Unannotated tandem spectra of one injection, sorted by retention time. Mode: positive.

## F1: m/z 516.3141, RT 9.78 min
m/z 516.314   999, 457.239   215, 311.263   93, 146.984   149, 104.109   600, 86.098   173, 83.087   27, 71.075   29, 60.083   29.

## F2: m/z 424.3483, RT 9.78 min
m/z 424.348   999, 95.088   43, 85.030   987, 83.087   49, 81.072   48, 69.072   87, 60.082   140, 55.056   54.

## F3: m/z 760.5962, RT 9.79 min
m/z 760.595   605, 184.076   999, 125.002   232, 86.098   378, 60.083   84.

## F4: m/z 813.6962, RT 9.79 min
m/z 813.704   423, 184.076   999, 125.002   243, 86.098   372, 71.075   41, 60.082   78.

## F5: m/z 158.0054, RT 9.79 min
m/z 148.021   175, 130.010   56, 125.005   999, 120.026   61, 112.114   66, 106.994   269, 97.010   447, 78.999   91, 55.936   44.

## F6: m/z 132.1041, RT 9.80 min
m/z 111.022   54, 98.009   82, 97.012   130, 89.004   76, 88.006   162, 86.098   999.

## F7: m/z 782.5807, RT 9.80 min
m/z 782.580   746, 184.076   999, 146.984   47, 125.002   252, 86.098   396, 71.075   43, 60.082   85.

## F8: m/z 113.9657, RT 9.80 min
m/z 113.966   218, 104.084   126, 100.008   105, 91.003   188, 90.950   335, 86.073   374, 86.062   84, 72.939   999, 72.046   74, 68.051   359.

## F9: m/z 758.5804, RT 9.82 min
m/z 758.580   658, 184.076   999, 125.002   236, 86.098   388, 60.082   83.

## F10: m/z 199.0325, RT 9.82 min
m/z 176.016   373, 158.964   119, 158.005   460, 148.021   119, 146.964   196, 128.953   190, 125.005   999, 106.994   406, 97.010   244, 74.098   234.

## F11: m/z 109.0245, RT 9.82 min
m/z 109.025   59, 98.015   111, 96.011   63, 95.014   133, 87.006   580, 86.008   999, 78.001   49, 77.003   81, 74.999   49.

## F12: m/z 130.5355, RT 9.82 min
m/z 125.963   98, 120.026   382, 108.025   230, 97.010   999, 85.009   440, 84.083   872, 84.046   736, 78.999   111, 67.937   115, 56.051   75.

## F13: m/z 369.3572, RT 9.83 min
m/z 369.357   999, 161.135   172, 147.119   215, 135.119   102, 109.103   172, 107.087   87, 105.072   82, 95.087   165, 83.087   85, 81.072   165.

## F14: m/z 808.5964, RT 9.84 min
m/z 808.594   765, 184.076   999, 146.984   74, 125.002   252, 86.098   450, 71.075   62, 60.082   78.

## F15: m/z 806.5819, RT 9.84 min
m/z 806.580   642, 184.076   999, 125.002   248, 86.098   433, 71.075   46, 60.082   84.

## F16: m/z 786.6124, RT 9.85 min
m/z 786.610   663, 184.076   999, 125.002   246, 86.098   389, 71.075   41, 60.082   82.

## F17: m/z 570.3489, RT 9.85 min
m/z 570.348   999, 412.216   72, 256.098   72, 184.076   992, 125.002   236, 104.109   788, 86.098   439, 60.082   131, 59.075   167, 58.067   119.

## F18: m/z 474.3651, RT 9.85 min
m/z 474.365   999, 119.088   38, 95.087   88, 93.072   83, 91.056   73, 85.030   506, 81.072   101, 79.056   83, 67.056   115, 60.082   116.

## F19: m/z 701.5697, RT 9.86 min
m/z 701.569   494, 184.076   999, 125.002   233, 86.098   354, 60.082   85.

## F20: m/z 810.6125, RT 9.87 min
m/z 810.611   639, 184.076   999, 125.002   264, 86.098   429, 71.075   45, 60.082   92.

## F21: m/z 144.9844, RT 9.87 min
m/z 144.984   187, 127.041   80, 121.968   999, 103.957   67, 99.046   297, 71.051   82, 62.931   269.

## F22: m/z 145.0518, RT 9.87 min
m/z 127.041   77, 121.968   999, 103.957   68, 99.046   263, 71.051   61, 62.931   289.

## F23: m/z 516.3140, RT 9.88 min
m/z 516.314   999, 457.239   185, 311.262   69, 146.984   129, 104.109   569, 86.098   170, 81.072   27, 71.075   29, 69.072   41, 60.083   41.

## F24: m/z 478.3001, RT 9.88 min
m/z 478.299   386, 337.278   999, 109.103   89, 95.087   210, 86.098   252, 83.087   100, 81.072   296, 69.072   185, 67.056   257, 55.056   149.

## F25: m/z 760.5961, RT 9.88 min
m/z 760.594   617, 184.076   999, 125.002   244, 86.098   372, 71.075   43, 60.082   83.

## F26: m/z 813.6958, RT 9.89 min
m/z 813.704   367, 184.076   999, 125.002   242, 86.098   400, 71.075   45, 60.082   88.

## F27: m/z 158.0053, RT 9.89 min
m/z 148.021   167, 130.010   58, 125.005   999, 120.025   57, 112.114   69, 106.994   246, 97.010   429, 78.999   105, 55.936   70.

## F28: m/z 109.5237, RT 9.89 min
m/z 96.011   134, 87.006   999, 86.008   68, 78.000   76.

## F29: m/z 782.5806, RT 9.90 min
m/z 782.579   747, 184.076   999, 146.984   42, 125.002   247, 86.098   421, 71.075   44, 60.082   87.

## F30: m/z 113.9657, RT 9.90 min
m/z 113.966   147, 108.960   89, 104.084   81, 100.008   138, 91.003   232, 90.950   393, 86.073   403, 86.062   75, 72.939   999, 68.051   358.

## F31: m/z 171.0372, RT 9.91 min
m/z 148.979   444, 148.021   999, 130.010   388, 120.026   460, 97.010   807, 89.073   927, 83.087   206, 78.999   160, 72.046   799, 55.056   155.

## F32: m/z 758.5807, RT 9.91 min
m/z 758.580   662, 184.076   999, 125.002   248, 86.098   390, 71.075   44, 60.082   89.

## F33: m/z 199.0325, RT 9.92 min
m/z 176.016   392, 158.005   441, 148.021   141, 146.964   171, 128.953   155, 125.005   999, 106.994   419, 97.010   250, 78.999   100, 74.098   221.

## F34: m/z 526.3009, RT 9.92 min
m/z 526.300   982, 385.279   999, 119.088   146, 105.072   193, 95.087   146, 93.072   278, 91.056   362, 81.072   215, 79.056   340, 67.056   395.

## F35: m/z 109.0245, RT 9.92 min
m/z 109.024   65, 98.015   121, 96.011   72, 95.014   123, 87.006   606, 86.008   999, 78.001   48, 77.003   83.

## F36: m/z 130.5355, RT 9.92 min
m/z 120.026   373, 108.025   266, 97.010   987, 85.086   61, 85.009   341, 84.083   999, 84.046   685, 78.999   93, 67.937   67, 56.051   69.

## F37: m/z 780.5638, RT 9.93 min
m/z 780.563   999, 184.076   661, 146.984   211, 125.002   176, 95.087   51, 86.098   421, 81.072   48, 71.075   59, 67.056   56, 60.083   55.

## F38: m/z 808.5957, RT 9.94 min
m/z 808.594   862, 184.076   999, 146.984   76, 125.002   271, 86.098   507, 71.075   60, 60.082   101.

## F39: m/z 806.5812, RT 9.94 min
m/z 806.580   666, 184.076   999, 125.002   248, 86.098   424, 71.075   49, 60.082   90.

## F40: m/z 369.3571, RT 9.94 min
m/z 369.357   999, 161.135   151, 147.119   248, 135.119   144, 109.103   171, 107.088   92, 105.072   92, 95.088   177, 81.072   200, 69.072   91.

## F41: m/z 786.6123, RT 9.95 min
m/z 786.610   571, 184.076   999, 125.002   237, 86.098   385, 60.082   94.

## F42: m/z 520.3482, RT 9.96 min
m/z 520.347   632, 184.076   999, 125.002   229, 86.098   360, 60.082   82.

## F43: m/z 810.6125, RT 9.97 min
m/z 810.612   639, 184.076   999, 125.002   239, 86.098   395, 71.075   43, 60.083   83.

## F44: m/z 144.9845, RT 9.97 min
m/z 144.984   161, 127.041   69, 121.968   999, 103.957   48, 99.046   232, 71.051   47, 62.931   257.

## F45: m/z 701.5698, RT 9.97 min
m/z 701.569   516, 184.076   999, 125.002   229, 86.098   364, 60.083   81.

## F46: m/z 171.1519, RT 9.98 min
m/z 171.152   999, 148.979   544, 148.021   715, 130.969   166, 130.010   287, 120.026   371, 97.010   645, 89.073   662, 83.087   185, 72.046   558.

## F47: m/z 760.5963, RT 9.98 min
m/z 760.594   667, 184.076   999, 125.002   249, 86.098   390, 71.075   41, 60.082   81.

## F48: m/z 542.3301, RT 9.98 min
m/z 542.330   999, 337.279   142, 146.984   379, 95.088   77, 86.098   217, 81.072   112, 71.075   42, 69.072   65, 67.056   99, 55.056   52.

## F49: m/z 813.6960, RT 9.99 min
m/z 813.704   400, 184.076   999, 125.002   247, 86.098   380, 60.082   83.

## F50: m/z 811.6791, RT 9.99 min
m/z 185.080   80, 184.076   999, 125.002   272, 86.098   412, 71.075   49, 60.082   101.

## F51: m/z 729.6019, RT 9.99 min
m/z 729.601   524, 184.076   999, 125.002   216, 104.109   42, 86.098   359, 60.082   84.

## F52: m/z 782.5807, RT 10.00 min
m/z 782.580   729, 184.076   999, 146.984   41, 125.002   233, 86.098   409, 60.082   81.

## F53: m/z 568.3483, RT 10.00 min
m/z 568.348   677, 184.076   999, 125.002   245, 104.109   40, 86.098   406, 60.082   80.

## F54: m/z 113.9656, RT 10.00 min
m/z 113.966   254, 104.084   122, 100.008   84, 91.003   340, 90.950   463, 86.073   395, 86.062   105, 83.087   81, 72.939   999, 68.051   434.

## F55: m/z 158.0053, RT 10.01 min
m/z 148.021   177, 130.010   68, 125.005   999, 120.026   56, 112.114   65, 106.994   273, 97.010   447, 78.999   117, 55.936   48.

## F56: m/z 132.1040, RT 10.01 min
m/z 98.009   59, 97.011   136, 88.006   153, 86.098   999.

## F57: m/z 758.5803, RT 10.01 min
m/z 758.580   666, 184.076   999, 125.002   229, 86.098   366, 60.082   81.

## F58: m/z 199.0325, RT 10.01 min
m/z 176.016   370, 158.005   438, 148.021   120, 146.964   169, 128.953   189, 125.005   999, 106.994   398, 97.010   242, 74.098   209, 55.936   113.

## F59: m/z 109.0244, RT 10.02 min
m/z 109.024   77, 98.015   133, 96.011   101, 95.014   124, 87.006   694, 86.008   999, 78.001   67, 77.003   78, 74.999   42.

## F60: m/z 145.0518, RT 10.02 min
m/z 145.052   52, 127.041   67, 121.968   999, 103.957   50, 99.046   242, 71.051   70, 62.931   252.

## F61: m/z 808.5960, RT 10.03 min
m/z 808.594   715, 184.076   999, 146.984   67, 125.002   236, 86.098   413, 71.075   50, 60.082   89.

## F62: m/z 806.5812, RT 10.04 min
m/z 806.579   645, 184.076   999, 125.002   260, 104.109   44, 86.098   442, 71.075   48, 60.082   88.

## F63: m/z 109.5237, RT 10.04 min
m/z 96.011   134, 87.006   999, 86.008   64, 78.000   80.

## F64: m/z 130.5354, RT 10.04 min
m/z 120.026   406, 108.025   320, 97.010   999, 88.006   89, 85.009   316, 84.083   999, 84.046   682, 78.999   113, 67.937   86, 56.051   87.

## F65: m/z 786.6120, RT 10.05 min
m/z 786.610   569, 184.076   999, 125.002   244, 86.098   392, 71.075   40, 60.083   77.

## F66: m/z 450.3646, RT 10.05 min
m/z 450.364   999, 144.104   32, 109.103   50, 95.088   102, 85.030   683, 81.072   146, 69.072   45, 67.056   135, 60.083   123, 55.056   38.

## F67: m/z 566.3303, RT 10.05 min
m/z 566.330   999, 146.984   337, 104.109   45, 95.088   55, 93.072   64, 91.056   75, 86.098   235, 81.072   58, 79.056   65, 67.056   85.

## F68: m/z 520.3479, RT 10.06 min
m/z 520.348   677, 184.076   999, 125.002   212, 104.109   49, 86.098   362, 60.082   89.

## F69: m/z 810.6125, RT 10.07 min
m/z 810.612   628, 184.076   999, 125.002   270, 86.098   444, 71.075   48, 60.083   96.

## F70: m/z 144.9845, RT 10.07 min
m/z 144.984   213, 127.041   81, 121.968   999, 103.957   55, 99.046   264, 71.051   78, 62.931   280.

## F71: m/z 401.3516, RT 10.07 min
m/z 401.351   799, 86.034   209, 85.030   999, 60.083   108.

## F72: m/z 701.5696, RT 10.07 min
m/z 701.569   550, 184.076   999, 125.002   229, 86.098   351, 60.083   72.

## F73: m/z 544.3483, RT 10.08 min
m/z 544.348   646, 184.076   999, 125.002   247, 104.109   59, 86.098   382, 60.082   72.

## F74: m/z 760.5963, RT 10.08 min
m/z 760.595   566, 184.076   999, 125.002   243, 86.098   373, 60.083   77.

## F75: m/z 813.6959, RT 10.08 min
m/z 813.705   398, 184.076   999, 125.002   250, 86.098   398, 60.082   86.

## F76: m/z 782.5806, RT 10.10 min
m/z 782.580   758, 184.076   999, 146.984   42, 125.002   253, 86.098   442, 71.075   53, 60.082   82.

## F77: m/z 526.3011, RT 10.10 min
m/z 526.301   999, 508.290   155, 385.279   87, 105.072   55, 93.072   66, 91.056   80, 81.072   53, 79.056   74, 67.056   85, 62.062   132.

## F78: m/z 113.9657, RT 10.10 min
m/z 113.966   199, 108.960   86, 104.084   100, 100.008   195, 91.003   265, 90.950   344, 86.073   422, 72.939   999, 72.046   88, 68.051   378.

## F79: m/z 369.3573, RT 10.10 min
m/z 369.357   999, 161.135   193, 147.119   228, 135.119   122, 109.103   183, 107.088   109, 95.087   230, 81.072   198, 69.072   101, 67.056   117.

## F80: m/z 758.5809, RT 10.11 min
m/z 758.580   628, 184.076   999, 125.002   241, 86.098   380, 60.082   79.

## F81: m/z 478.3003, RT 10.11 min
m/z 478.293   999, 460.289   258, 337.278   277, 163.018   62, 95.088   97, 86.098   219, 81.072   128, 69.072   69, 67.056   125, 62.062   167.

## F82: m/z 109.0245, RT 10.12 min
m/z 109.024   58, 98.015   105, 96.011   75, 95.014   131, 87.006   559, 86.008   999, 77.003   104, 74.999   52.

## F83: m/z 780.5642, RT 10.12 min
m/z 780.563   999, 184.076   694, 146.984   180, 125.002   182, 95.087   52, 86.098   433, 81.072   51, 71.075   64, 67.056   55, 60.083   68.

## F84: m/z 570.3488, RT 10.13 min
m/z 570.348   999, 415.202   64, 184.076   925, 125.002   231, 104.109   729, 86.098   438, 76.023   72, 60.082   141, 59.075   138, 58.067   109.

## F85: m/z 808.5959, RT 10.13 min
m/z 808.594   746, 184.076   999, 146.984   79, 125.002   264, 86.098   459, 71.075   55, 60.082   93.

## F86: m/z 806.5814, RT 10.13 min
m/z 806.580   658, 184.076   999, 125.002   246, 86.098   413, 71.075   50, 60.082   87.

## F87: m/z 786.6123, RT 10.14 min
m/z 786.610   536, 184.076   999, 125.002   233, 86.098   372, 60.082   82.

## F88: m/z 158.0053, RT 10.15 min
m/z 148.021   167, 130.010   61, 125.005   999, 120.026   67, 112.114   84, 106.994   255, 97.010   472, 78.999   116, 55.936   56.

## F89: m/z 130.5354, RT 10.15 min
m/z 120.026   390, 108.025   256, 97.010   981, 94.014   75, 88.006   79, 85.086   76, 85.009   310, 84.083   999, 84.046   797, 78.999   91.

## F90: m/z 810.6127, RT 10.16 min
m/z 810.611   579, 184.076   999, 125.002   256, 86.098   395, 60.082   88.

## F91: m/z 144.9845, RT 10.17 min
m/z 144.985   158, 127.041   77, 121.968   999, 103.957   58, 99.046   264, 71.051   74, 62.931   297.

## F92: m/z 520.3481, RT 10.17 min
m/z 520.347   716, 214.993   69, 184.076   999, 125.002   249, 104.109   149, 86.098   385, 60.083   91.

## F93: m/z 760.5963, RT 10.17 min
m/z 760.595   527, 184.076   999, 125.002   249, 86.098   392, 60.082   82.

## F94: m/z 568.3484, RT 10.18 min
m/z 568.348   999, 184.076   740, 125.002   249, 104.109   711, 86.098   475, 71.075   54, 60.082   168.

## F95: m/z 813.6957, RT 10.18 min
m/z 813.703   435, 184.076   999, 125.002   235, 86.098   385, 60.082   91.

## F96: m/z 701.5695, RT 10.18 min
m/z 701.569   534, 184.076   999, 125.002   254, 86.098   380, 60.082   77.

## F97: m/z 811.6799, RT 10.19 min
m/z 185.080   78, 184.076   999, 125.002   273, 86.098   402, 71.075   40, 60.082   87.

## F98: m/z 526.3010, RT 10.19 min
m/z 526.300   999, 508.289   178, 385.277   86, 105.072   62, 93.072   64, 91.056   85, 81.072   47, 79.056   71, 67.056   73, 62.062   113.

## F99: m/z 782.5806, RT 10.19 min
m/z 782.580   696, 184.076   999, 146.984   42, 125.002   245, 86.098   414, 71.075   45, 60.082   92.

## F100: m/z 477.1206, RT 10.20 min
m/z 241.069   436, 237.058   999, 223.059   93, 221.063   55, 209.063   309, 181.067   152.

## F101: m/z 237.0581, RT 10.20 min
m/z 237.058   999, 209.063   623, 181.067   510, 153.072   73, 152.064   36.

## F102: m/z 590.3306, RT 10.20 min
m/z 590.330   999, 531.256   118, 146.984   150, 104.109   640, 91.056   28, 86.098   177, 79.056   26, 71.075   35, 67.056   29, 60.082   41.

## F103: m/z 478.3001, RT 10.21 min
m/z 478.295   999, 460.289   211, 337.279   209, 95.087   80, 86.098   94, 81.072   86, 69.071   50, 67.056   106, 62.062   146, 55.056   52.

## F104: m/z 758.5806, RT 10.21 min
m/z 758.579   614, 184.076   999, 125.002   234, 86.098   367, 60.082   82.

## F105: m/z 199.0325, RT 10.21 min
m/z 176.016   400, 158.964   90, 158.005   435, 148.021   132, 146.963   167, 128.953   160, 125.005   999, 106.994   381, 97.010   210, 74.098   220.

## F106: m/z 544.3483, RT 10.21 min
m/z 544.348   999, 184.076   890, 125.002   266, 104.109   683, 86.098   528, 71.075   58, 60.083   172.

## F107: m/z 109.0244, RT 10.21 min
m/z 109.024   81, 98.015   111, 96.011   60, 95.014   151, 87.006   501, 86.008   999, 78.000   43, 77.003   94, 74.999   52.

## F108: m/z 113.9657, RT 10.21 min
m/z 113.966   206, 108.960   117, 104.084   128, 100.007   96, 91.003   367, 90.950   434, 86.073   446, 72.939   999, 72.046   83, 68.051   401.

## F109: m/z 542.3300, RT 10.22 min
m/z 542.330   999, 483.255   211, 337.278   63, 146.984   202, 104.109   683, 86.098   191, 81.072   40, 71.075   35, 67.056   36, 60.082   43.

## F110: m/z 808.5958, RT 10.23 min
m/z 808.596   545, 184.076   999, 125.002   274, 104.109   169, 86.098   435, 71.075   46, 60.082   97.

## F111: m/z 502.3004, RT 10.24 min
m/z 485.292   615, 362.282   242, 163.018   288, 125.002   261, 86.098   999, 81.072   285, 79.056   198, 71.075   191, 67.056   259, 62.062   347.

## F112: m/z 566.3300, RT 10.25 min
m/z 566.330   999, 507.255   152, 146.984   161, 104.109   634, 86.098   194, 71.075   30, 60.082   47.

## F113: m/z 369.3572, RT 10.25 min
m/z 369.357   999, 161.135   150, 147.119   198, 135.119   94, 109.103   150, 105.072   79, 95.087   175, 93.072   85, 83.087   77, 81.072   162.

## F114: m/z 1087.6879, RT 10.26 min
m/z 1087.686   651, 184.076   999, 125.002   243, 104.109   966, 86.098   500, 71.075   71, 60.082   177.

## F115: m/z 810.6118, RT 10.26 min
m/z 810.611   593, 184.076   999, 125.002   251, 104.109   88, 86.098   399, 71.075   44, 60.082   87.

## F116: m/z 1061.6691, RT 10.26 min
m/z 1061.669   700, 542.328   62, 483.255   541, 337.279   64, 146.984   217, 104.109   999, 86.098   244, 81.072   43, 71.075   53, 60.082   77.

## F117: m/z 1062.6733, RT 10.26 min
m/z 1062.673   623, 484.258   146, 483.255   237, 184.076   166, 146.984   157, 105.112   65, 104.109   999, 86.098   300, 71.075   60, 60.082   93.

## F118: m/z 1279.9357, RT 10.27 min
m/z 1279.936   348, 184.076   999, 125.002   221, 104.109   224, 98.986   40, 86.098   373, 71.075   50, 60.082   91.

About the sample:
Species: Homo sapiens
Study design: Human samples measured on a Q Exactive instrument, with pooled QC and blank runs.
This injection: method: Q Exactive
Study: data grenoble-08-06-2020-blabla
Tags: chu
